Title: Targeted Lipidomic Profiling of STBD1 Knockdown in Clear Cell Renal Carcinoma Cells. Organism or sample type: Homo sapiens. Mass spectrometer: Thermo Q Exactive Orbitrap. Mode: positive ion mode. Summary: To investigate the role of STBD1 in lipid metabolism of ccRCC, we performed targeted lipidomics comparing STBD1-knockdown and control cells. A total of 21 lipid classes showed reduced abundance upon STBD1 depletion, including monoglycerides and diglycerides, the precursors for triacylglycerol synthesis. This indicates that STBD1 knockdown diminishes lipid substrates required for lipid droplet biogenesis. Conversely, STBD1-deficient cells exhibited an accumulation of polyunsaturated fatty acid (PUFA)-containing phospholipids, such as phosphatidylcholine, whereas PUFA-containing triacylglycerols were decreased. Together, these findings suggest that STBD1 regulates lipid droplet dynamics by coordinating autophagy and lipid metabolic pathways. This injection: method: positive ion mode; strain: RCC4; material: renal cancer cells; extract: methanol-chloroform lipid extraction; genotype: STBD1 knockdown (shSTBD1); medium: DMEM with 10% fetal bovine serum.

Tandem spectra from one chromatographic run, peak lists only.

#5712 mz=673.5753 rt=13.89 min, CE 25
strong (>30%): 243.176 445.352 569.956

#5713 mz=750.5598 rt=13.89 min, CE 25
strong (>30%): 88.113
weak (<5%): 184.073 346.371 382.092 388.049

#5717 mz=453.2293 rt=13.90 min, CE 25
strong (>30%): 102.128
medium (5-30%): 97.483
weak (<5%): 88.742

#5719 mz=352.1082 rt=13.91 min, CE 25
strong (>30%): 102.128
weak (<5%): 79.034 80.949

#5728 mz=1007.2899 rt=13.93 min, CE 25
strong (>30%): 82.873 394.734 395.696 623.950

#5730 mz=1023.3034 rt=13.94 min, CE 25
strong (>30%): 97.478 97.485
medium (5-30%): 249.563 540.154 939.436

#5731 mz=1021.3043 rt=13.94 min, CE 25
strong (>30%): 173.162 227.782 242.018 367.952 669.619 701.126 704.698 760.123

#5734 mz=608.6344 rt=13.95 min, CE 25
strong (>30%): 268.300 340.356 590.624
medium (5-30%): 97.102 286.312 462.179 496.268 500.288 608.632

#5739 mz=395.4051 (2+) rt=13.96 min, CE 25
strong (>30%): 386.892 395.406
medium (5-30%): 97.480 337.850 387.394
weak (<5%): 95.801 107.168 123.092 130.179 137.055 156.031 169.588 358.363 387.347 448.776 453.945 592.040 732.748 750.016

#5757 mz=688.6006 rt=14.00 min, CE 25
strong (>30%): 133.086 688.597
medium (5-30%): 89.060 110.899 118.982 261.065

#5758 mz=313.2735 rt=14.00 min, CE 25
strong (>30%): 81.071 97.481 271.254 313.273

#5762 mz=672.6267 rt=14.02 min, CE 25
strong (>30%): 672.627
weak (<5%): 168.153

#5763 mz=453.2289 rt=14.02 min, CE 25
strong (>30%): 102.128
weak (<5%): 162.979 230.284 303.156 357.975 395.158

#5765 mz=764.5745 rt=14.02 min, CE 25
strong (>30%): 102.128

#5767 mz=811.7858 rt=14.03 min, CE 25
strong (>30%): 811.786
medium (5-30%): 184.073
weak (<5%): 178.952 284.213 292.715 402.981 614.720

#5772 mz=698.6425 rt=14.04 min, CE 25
strong (>30%): 698.641
medium (5-30%): 77.627 97.483
weak (<5%): 77.621 83.027 92.796 400.970

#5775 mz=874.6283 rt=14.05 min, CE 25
strong (>30%): 874.627
medium (5-30%): 167.980 184.074 185.077 441.239 506.263
weak (<5%): 86.063 124.938 128.050 153.098 185.990 186.079 327.228 340.152 358.336 389.104 413.339 463.223 494.027 527.346 592.375 831.591

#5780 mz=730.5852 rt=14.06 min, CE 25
strong (>30%): 80.949 672.627
weak (<5%): 230.794 537.290 616.734 693.579

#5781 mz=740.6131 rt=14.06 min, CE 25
strong (>30%): 672.627
medium (5-30%): 88.113 580.347
weak (<5%): 101.962 150.151 191.098 467.818 580.432

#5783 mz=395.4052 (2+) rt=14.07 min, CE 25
strong (>30%): 386.892 395.406
medium (5-30%): 97.481 337.849 387.394
weak (<5%): 93.155 96.004 97.496 106.157 223.036 253.657 408.855

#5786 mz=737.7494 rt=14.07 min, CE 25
strong (>30%): 88.113
medium (5-30%): 264.269
weak (<5%): 108.107 372.307

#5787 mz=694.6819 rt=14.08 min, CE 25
strong (>30%): 264.269
medium (5-30%): 252.269 282.279 632.635
weak (<5%): 117.092 264.297 368.388 405.747 513.164 583.753 614.624

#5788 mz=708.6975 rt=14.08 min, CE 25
strong (>30%): 125.892 249.142 268.126 344.912 495.265 551.324 607.385

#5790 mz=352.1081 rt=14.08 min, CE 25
strong (>30%): 102.128
medium (5-30%): 272.990
weak (<5%): 109.842

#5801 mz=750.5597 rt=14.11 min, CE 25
strong (>30%): 88.113
medium (5-30%): 97.482
weak (<5%): 84.625 105.529 135.107 139.232 403.350

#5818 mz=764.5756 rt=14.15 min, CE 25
strong (>30%): 102.128
weak (<5%): 124.950 132.011 144.085 167.067 262.093 616.202 743.060

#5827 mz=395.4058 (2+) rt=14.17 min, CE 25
strong (>30%): 386.892 395.405
medium (5-30%): 337.849 387.394 732.744 733.745
weak (<5%): 78.450 80.666 97.480 97.485 117.349 123.092 147.427 148.844 155.123 228.767 255.069 265.863 308.784 338.352 434.269 450.390 522.599 701.208 715.721

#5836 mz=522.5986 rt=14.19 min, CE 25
strong (>30%): 522.599
weak (<5%): 118.867 287.356 353.907

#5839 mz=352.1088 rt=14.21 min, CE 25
strong (>30%): 102.128
weak (<5%): 97.479

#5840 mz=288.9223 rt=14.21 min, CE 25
strong (>30%): 90.977 220.935
medium (5-30%): 185.878
weak (<5%): 164.214
